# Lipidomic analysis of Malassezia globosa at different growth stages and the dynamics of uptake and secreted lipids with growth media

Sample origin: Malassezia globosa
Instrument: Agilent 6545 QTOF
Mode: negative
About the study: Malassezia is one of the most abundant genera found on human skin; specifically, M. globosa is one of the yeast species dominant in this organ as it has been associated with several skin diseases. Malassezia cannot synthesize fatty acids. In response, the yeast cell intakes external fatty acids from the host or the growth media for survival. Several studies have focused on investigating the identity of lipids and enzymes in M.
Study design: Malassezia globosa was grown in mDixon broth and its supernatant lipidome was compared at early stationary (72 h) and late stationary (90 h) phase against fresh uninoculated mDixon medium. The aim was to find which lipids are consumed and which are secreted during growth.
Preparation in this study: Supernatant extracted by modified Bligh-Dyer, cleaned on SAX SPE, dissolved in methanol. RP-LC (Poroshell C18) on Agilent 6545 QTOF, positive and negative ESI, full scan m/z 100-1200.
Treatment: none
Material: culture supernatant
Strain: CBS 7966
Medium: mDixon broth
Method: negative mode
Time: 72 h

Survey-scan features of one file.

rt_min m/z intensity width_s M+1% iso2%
0.64 146.966 3.0e3 1 - -
0.68 112.986 1.4e4 6 - -
0.68 1309.724 6.4e3 3 65 31
0.68 1265.698 7.6e3 3 52 -
0.68 1221.671 7.2e3 4 56 24
0.68 1177.646 7.0e3 4 57 24
0.68 1133.619 6.3e3 4 62 21
0.68 1353.751 5.1e3 3 62 31
0.68 1089.593 4.6e3 4 61 28
0.68 1397.778 3.7e3 4 63 35
0.68 1045.566 3.7e3 3 64 21
0.68 1441.804 2.8e3 3 82 43
0.69 288.987 2.9e3 4 22 -
0.69 955.971 2.6e3 6 - -
0.69 1001.539 2.6e3 4 62 18
0.71 129.976 4.7e3 6 - -
0.73 157.068 2.6e3 1 - -
0.74 146.966 5.5e3 3 - -
0.75 223.798 2.5e3 9 - -
0.78 229.021 5.0e3 4 - -
0.78 165.056 7.0e3 8 - -
0.78 288.987 3.9e3 5 17 -
0.79 131.071 4.2e3 4 - -
0.79 196.994 4.0e3 4 - -
0.79 462.287 5.5e4 3 27 -
0.80 187.098 9.1e3 3 10 -
0.80 248.972 3.4e3 6 - -
0.80 125.097 2.7e3 3 - -
0.80 287.045 2.6e3 3 - -
0.80 1221.673 2.6e3 5 - -
0.80 495.055 2.5e3 4 39 73
0.82 136.862 5.5e3 13 - -
0.82 442.261 4.4e3 3 32 -
0.82 132.868 1.1e4 16 - -
0.82 436.997 9.1e3 3 - -
0.83 653.002 1.4e4 2 41 54
0.83 374.997 1.4e4 3 30 54
0.83 434.999 1.3e4 3 - -
0.83 651.005 1.1e4 2 59 -
0.83 356.982 9.0e3 3 16 84
0.83 374.001 3.4e3 3 - -
0.83 436.013 2.6e3 5 - -
0.83 665.029 2.6e3 2 47 74
0.83 303.003 1.1e4 3 25 14
0.83 384.001 9.0e3 4 17 72
0.83 348.999 8.8e3 4 22 53
0.83 492.298 8.6e3 3 33 -
0.83 151.027 7.8e3 3 - -
0.83 347.002 5.3e3 4 - -
0.83 437.013 5.0e3 4 - -
0.83 435.016 4.6e3 4 - -
0.83 348.003 3.4e3 3 - -
0.83 650.009 2.8e3 2 - -
0.84 321.006 1.5e5 3 13 61
0.84 152.035 2.3e4 3 10 -
0.84 134.865 1.4e4 12 - -
0.84 325.000 1.4e4 3 16 -
0.84 257.034 8.1e3 3 15 35
0.84 201.113 7.2e3 3 20 -
0.84 121.030 5.0e3 3 - -
0.84 176.035 2.9e3 3 - -
0.84 481.116 2.6e3 2 - -
0.84 951.593 6.2e3 3 61 24
0.84 786.316 6.2e3 2 50 67
0.84 194.046 4.2e3 3 - -
0.84 794.301 2.6e3 2 60 71
0.85 464.304 4.5e5 3 39 7
0.85 929.612 1.2e5 2 56 16
0.85 489.102 9.0e3 2 38 52
0.85 937.599 3.5e3 3 44 -
0.85 213.114 3.2e3 3 - -
0.85 444.276 3.0e3 5 - -
0.85 159.103 2.1e4 3 10 -
0.85 113.097 5.8e3 2 - -
0.85 508.310 4.3e3 3 36 11
0.85 527.299 3.0e3 2 44 -
0.86 362.970 7.6e3 3 32 15
0.87 451.272 1.1e4 3 37 -
0.87 913.616 1.1e4 2 62 19
0.87 405.266 8.0e3 5 31 -
0.87 394.997 4.0e3 3 28 23
0.87 448.308 6.0e4 3 28 5
0.88 912.604 3.8e3 5 - -
0.89 215.130 6.2e3 2 10 -
0.89 446.293 1.4e5 3 29 -
0.89 893.591 1.4e4 2 59 -
0.89 895.604 7.9e3 2 53 28
0.89 911.601 6.0e3 5 - -
0.89 327.218 2.9e3 6 25 -
0.90 421.261 6.3e3 4 39 -
0.90 159.008 4.2e3 12 - -
0.90 242.177 2.6e3 2 - -
0.90 854.580 4.5e4 2 54 20
0.90 312.183 1.2e4 2 18 -
0.90 227.130 5.6e3 2 17 -
0.90 509.288 4.8e3 3 33 -
0.90 133.009 3.3e3 4 - -
0.90 872.590 3.1e3 2 56 -
0.90 497.294 3.0e3 3 - -
0.90 450.292 3.0e3 4 - -
0.91 407.284 4.9e5 3 - -
0.91 815.570 2.3e5 2 53 14
0.91 408.286 2.3e5 2 15 2
0.91 453.288 1.8e5 2 28 5
0.91 443.258 1.7e4 2 - -
0.91 470.277 1.1e4 2 28 6
0.91 451.289 9.0e3 3 34 -
0.91 445.256 5.2e3 3 33 -
0.91 300.183 5.0e3 2 19 -
0.91 733.474 4.7e3 2 44 21
0.91 829.548 3.7e3 2 58 -
0.91 719.459 3.4e3 2 47 -
0.92 325.185 7.8e3 3 22 13
0.92 841.567 6.5e3 2 60 37
0.92 311.170 6.4e3 3 - -
0.92 339.201 5.5e3 4 22 -
0.92 837.550 4.8e3 2 58 27
0.92 521.274 4.0e3 2 29 -
0.92 859.577 3.8e3 2 52 20
0.92 265.149 3.6e3 3 - -
0.92 495.297 3.1e3 2 - -
0.92 139.007 2.8e3 3 - -
0.92 884.588 2.7e3 3 58 -
0.92 747.491 2.6e3 2 66 31
0.92 293.179 3.1e3 3 - -
0.93 492.298 6.4e4 2 28 7
0.93 478.319 2.3e4 4 35 7
0.93 185.119 1.2e4 3 11 -
0.93 173.118 8.5e3 2 - -
0.93 329.234 5.6e4 3 18 -
0.93 392.230 3.1e3 2 34 -
0.94 476.303 1.1e4 3 - -
0.94 430.298 1.1e4 2 28 6
0.94 355.231 2.9e3 3 30 -
0.95 506.314 2.0e4 2 32 8
0.95 423.276 4.6e3 3 36 -
0.96 491.316 4.8e3 4 - -
0.97 955.628 4.9e3 2 60 -
0.97 941.621 2.7e3 2 69 -
0.98 257.176 4.3e3 3 - -
0.98 448.311 5.0e5 4 - -
0.98 899.630 6.7e4 2 - -
0.98 511.304 3.5e4 3 - -
0.98 562.303 9.5e3 10 - -
0.98 536.323 3.9e3 3 33 -
0.99 919.604 7.6e3 5 62 26
0.99 484.285 2.9e3 4 42 45
0.99 895.607 9.4e3 3 61 -
1.00 476.303 3.5e4 2 30 7
1.00 925.618 3.0e4 2 62 19
1.01 405.267 4.1e5 3 33 -
1.01 811.539 4.0e4 2 53 19
1.01 854.580 2.1e4 2 57 24
1.01 508.329 1.5e4 2 27 7
1.01 957.643 7.8e3 2 61 23
1.01 882.576 4.6e3 2 58 23
1.01 539.299 3.1e3 2 42 -
1.01 326.198 2.8e3 3 - -
1.02 451.272 6.5e4 2 26 -
1.02 441.244 3.9e3 2 34 37
1.02 158.012 3.2e3 10 - -
1.02 452.303 7.8e3 2 35 -
1.03 187.134 3.7e4 2 9 -
1.03 141.129 6.2e3 2 - -
1.03 588.322 3.7e3 8 - -
1.03 435.277 1.5e4 3 29 5
1.04 760.485 7.3e3 5 56 -
1.04 644.436 6.6e3 3 45 -
1.04 494.312 4.1e3 8 - -
1.04 897.630 5.0e5 4 - -
1.04 546.276 1.4e4 3 37 12
1.04 774.501 9.1e3 5 57 20
1.04 546.206 6.5e3 4 34 88
1.04 548.232 2.8e3 5 45 -
1.05 448.318 5.0e5 3 - -
1.05 898.630 4.9e5 4 59 13
1.05 449.313 4.8e5 4 29 3
1.05 448.395 1.1e5 3 - -
1.05 448.421 8.9e4 3 - -
1.05 905.610 2.1e4 4 50 19
1.05 788.516 6.4e3 6 60 21
1.05 923.619 5.5e3 4 65 -
1.05 904.612 4.9e3 3 - -
1.05 714.464 2.7e3 8 54 -
1.06 512.307 9.9e3 4 26 -
1.07 561.322 3.0e3 5 - -
1.07 564.315 5.5e3 5 52 -
1.07 563.314 4.5e3 9 - -
1.07 534.307 4.0e3 4 - -
1.08 432.314 2.5e3 3 42 -
1.08 492.315 1.2e4 5 39 -
1.09 134.865 9.4e3 10 - -
1.09 132.867 9.2e3 10 - -
1.09 518.350 2.6e3 3 - -
1.10 329.234 5.8e3 4 18 -
1.10 253.145 4.7e3 2 22 -
1.10 209.155 4.0e3 2 - -
1.11 399.240 2.7e3 2 36 -
1.15 119.036 3.8e3 9 - -
1.15 283.265 3.7e3 9 27 -
1.15 451.308 3.1e3 2 29 -
1.15 911.637 2.9e3 3 54 -
1.15 446.292 2.9e3 7 - -
1.16 462.324 3.7e4 3 32 8
1.16 433.261 2.1e4 3 24 -
1.16 451.271 5.3e3 3 28 -
1.17 123.902 3.4e3 9 - -
1.17 385.239 2.7e3 3 - -
1.18 435.277 7.3e4 3 27 -
1.18 481.282 3.7e4 3 28 5
1.18 465.324 1.8e4 4 34 7
1.18 871.559 3.1e3 2 70 18
1.18 248.972 3.0e3 10 - -
1.20 430.297 3.2e3 3 - -
1.21 437.292 1.2e4 2 28 6
1.21 391.287 7.6e3 2 29 -
1.21 136.862 4.1e3 10 - -
1.22 476.303 7.6e4 2 28 6
1.22 953.612 7.5e3 1 56 -
1.22 159.008 5.2e3 3 - -
1.22 158.012 3.8e3 6 - -
1.23 539.299 7.5e3 3 - -
1.23 799.575 3.7e3 2 59 15
1.23 873.610 1.1e4 3 56 20
1.23 325.185 8.0e3 5 - -
1.23 311.170 6.3e3 5 - -
1.23 265.149 3.3e3 5 - -
1.23 497.294 2.9e3 6 - -
1.23 856.596 2.8e3 3 54 -
1.23 838.584 2.7e3 5 50 -
1.24 841.566 1.6e4 4 51 74
1.24 837.551 9.6e3 4 59 22
1.24 733.473 5.1e3 4 - -
1.24 815.578 5.0e5 4 - -
1.24 470.277 5.3e4 3 26 5
1.24 1232.847 3.6e3 4 61 18
1.25 816.578 5.0e5 4 66 14
1.25 453.289 4.5e5 5 38 7
1.25 408.286 4.3e5 4 22 3
1.25 815.686 9.0e4 2 - -
1.25 815.718 6.8e4 2 - -
1.25 407.390 6.6e4 3 - -
1.25 407.414 3.3e4 2 - -
1.25 521.276 4.8e3 5 - -
1.25 505.180 3.9e3 3 27 67
1.25 492.297 3.2e3 4 51 39
1.25 858.579 2.8e3 3 - -
1.25 443.259 1.0e5 3 26 33
1.25 407.363 7.7e4 2 - -
1.25 462.324 1.0e4 3 38 7
1.25 859.577 1.0e4 3 59 19
1.25 840.569 4.1e3 4 - -
1.25 505.253 3.0e3 3 36 -
1.26 407.257 1.0e4 4 31 -
1.26 1231.844 5.7e3 4 - -
1.26 339.202 4.8e3 5 31 -
1.26 719.458 3.7e3 5 49 29
1.26 734.477 2.8e3 4 39 -
1.26 326.189 2.5e3 4 - -
1.27 747.489 3.7e3 5 - -
1.27 912.584 2.8e3 4 57 22
1.27 567.284 2.8e3 5 58 -
1.28 884.592 1.6e5 2 54 17
1.28 293.179 3.7e3 5 - -
1.28 450.292 2.7e3 6 - -
1.28 476.304 3.2e5 3 31 6
1.28 539.299 3.3e4 2 28 8
1.28 512.280 1.0e4 3 34 41
1.28 451.289 8.2e3 6 34 -
1.28 906.572 4.1e3 3 60 25
1.28 537.290 3.5e3 3 - -
1.28 574.200 3.0e3 2 31 68
1.29 953.613 1.0e5 2 61 19
1.29 502.299 3.2e3 2 34 -
1.29 975.595 2.8e3 2 65 28
1.29 131.014 2.6e3 5 - -
1.29 788.480 3.6e3 3 52 24
1.29 925.618 3.6e3 3 51 28
1.29 430.297 3.6e3 3 36 -
1.30 590.298 8.7e3 3 35 -
1.30 802.496 4.6e3 3 46 19
1.30 592.309 2.7e3 3 48 -
1.36 490.319 9.1e3 3 37 13
1.36 389.271 3.7e3 3 27 -
1.36 840.601 2.8e3 3 42 -
1.37 476.319 8.2e3 2 32 -
1.37 546.307 7.0e3 3 32 24
1.38 432.314 2.4e5 3 30 5
1.38 865.633 2.1e4 2 65 19
1.38 495.309 1.1e4 3 24 9
1.38 520.328 3.2e3 3 54 -
1.39 435.277 1.0e4 4 25 -
1.40 437.292 5.1e3 3 - -
1.40 479.340 3.1e3 3 41 -
1.40 492.334 6.1e3 3 32 -
1.41 391.287 3.1e4 4 27 5
1.42 215.166 5.5e3 3 17 -
1.46 436.308 3.2e3 3 37 -
1.47 123.902 3.2e3 36 - -
1.49 248.972 3.4e3 19 - -
1.54 333.208 2.7e3 3 36 -
1.54 265.149 2.2e5 2 14 5
1.54 701.433 5.4e4 2 41 13
1.54 492.334 4.0e4 3 33 6
1.54 758.490 2.3e4 2 44 16
1.54 471.253 1.4e4 3 30 37
1.54 498.272 9.6e3 3 30 -
1.54 479.284 6.7e3 3 31 -
1.54 311.170 4.1e3 3 - -
1.54 555.330 3.1e3 2 35 -
1.54 313.239 2.8e3 4 - -
1.54 897.556 2.7e3 3 68 33
1.54 745.440 2.6e3 2 31 -
1.54 1186.153 2.6e3 3 45 17
1.55 435.278 3.8e5 3 31 5
1.55 871.560 1.0e5 2 54 16
1.55 481.282 6.3e4 3 27 6
1.55 928.617 7.5e3 2 53 18
1.55 893.540 5.7e3 3 59 25
1.55 549.270 5.7e3 4 35 -
1.55 339.201 3.9e3 4 26 -
1.55 297.154 2.8e3 3 - -
1.56 112.986 9.2e3 22 - -
1.56 325.185 4.4e3 4 - -
1.56 293.179 2.6e3 4 24 -
1.64 134.865 1.1e4 234 - -
1.65 982.990 2.7e3 16 - -
1.69 136.862 5.0e3 141 - -
1.73 508.329 4.6e3 3 37 13
1.76 389.271 1.4e4 4 26 7
1.78 451.308 1.1e4 3 32 -
1.82 125.900 3.2e3 23 - -
1.86 783.579 1.3e4 2 58 15
1.86 435.294 2.9e3 3 46 -
1.87 437.293 1.3e5 3 25 5
1.87 391.287 5.9e4 3 31 4
1.87 325.186 3.2e3 4 21 -
1.88 119.036 4.7e3 46 - -
1.89 419.282 3.7e3 3 35 -
1.90 465.287 4.0e3 3 30 -
2.00 313.239 4.3e3 3 23 -
2.01 312.173 6.5e3 5 - -
2.01 337.206 3.5e3 5 - -
2.01 852.569 2.5e3 4 71 -
2.01 325.186 3.1e4 4 - -
2.01 339.201 2.3e4 4 - -
2.01 703.463 6.7e3 5 47 24
2.01 293.180 5.7e3 5 - -
2.01 309.175 4.7e3 5 27 -
2.02 551.288 5.4e3 3 42 30
2.02 430.264 4.9e3 4 18 -
2.02 812.580 3.0e3 3 - -
2.02 435.294 1.6e4 5 - -
2.02 805.561 1.3e4 4 60 17
2.02 454.282 1.2e4 4 26 6
2.02 808.579 9.7e3 3 - -
2.02 827.587 8.7e3 3 50 14
2.02 731.494 5.5e3 4 - -
2.02 578.302 2.9e3 4 - -
2.02 471.271 2.7e3 5 50 49
2.03 783.584 4.9e5 3 - -
2.03 784.585 4.1e5 3 34 6
2.03 392.291 3.8e5 4 18 2
2.03 437.293 2.5e5 4 27 4
2.03 311.170 3.2e4 5 - -
2.03 1183.860 1.0e4 3 76 36
2.03 326.189 7.0e3 5 - -
2.03 297.154 5.8e3 4 18 -
2.03 340.205 5.2e3 4 - -
2.03 579.299 5.1e3 3 41 23
2.03 463.289 4.8e3 5 28 15
2.03 434.297 4.3e3 5 - -
2.03 507.294 3.5e3 4 53 47
2.03 505.289 3.4e3 3 - -
2.03 421.228 3.3e3 5 - -
2.03 393.331 3.0e3 3 - -
2.03 476.302 3.0e3 4 40 75
2.03 506.296 3.0e3 4 - -
2.03 838.585 3.0e3 3 81 -
2.03 821.536 2.9e3 4 60 27
2.03 498.290 2.6e3 4 44 -
2.03 275.169 2.6e3 4 - -
2.03 504.300 2.5e3 4 - -
2.04 391.291 5.0e5 6 - -
2.04 427.263 5.7e4 4 26 31
2.04 809.577 4.2e4 3 50 21
2.04 479.301 3.6e3 6 - -
2.04 489.304 2.6e3 4 47 -
2.04 813.590 1.1e4 3 55 17
2.04 481.299 5.3e3 5 - -
2.04 436.297 4.9e3 5 - -
2.04 438.336 2.6e3 3 - -
2.05 467.303 1.4e4 3 35 8
2.05 265.149 7.5e3 5 - -
2.05 717.479 6.7e3 4 49 -
2.05 139.007 3.3e3 5 - -
2.05 457.274 3.0e3 3 42 86
2.09 460.308 5.4e3 4 41 -
2.14 1033.988 8.8e4 64 - -
2.14 315.255 3.7e3 4 - -
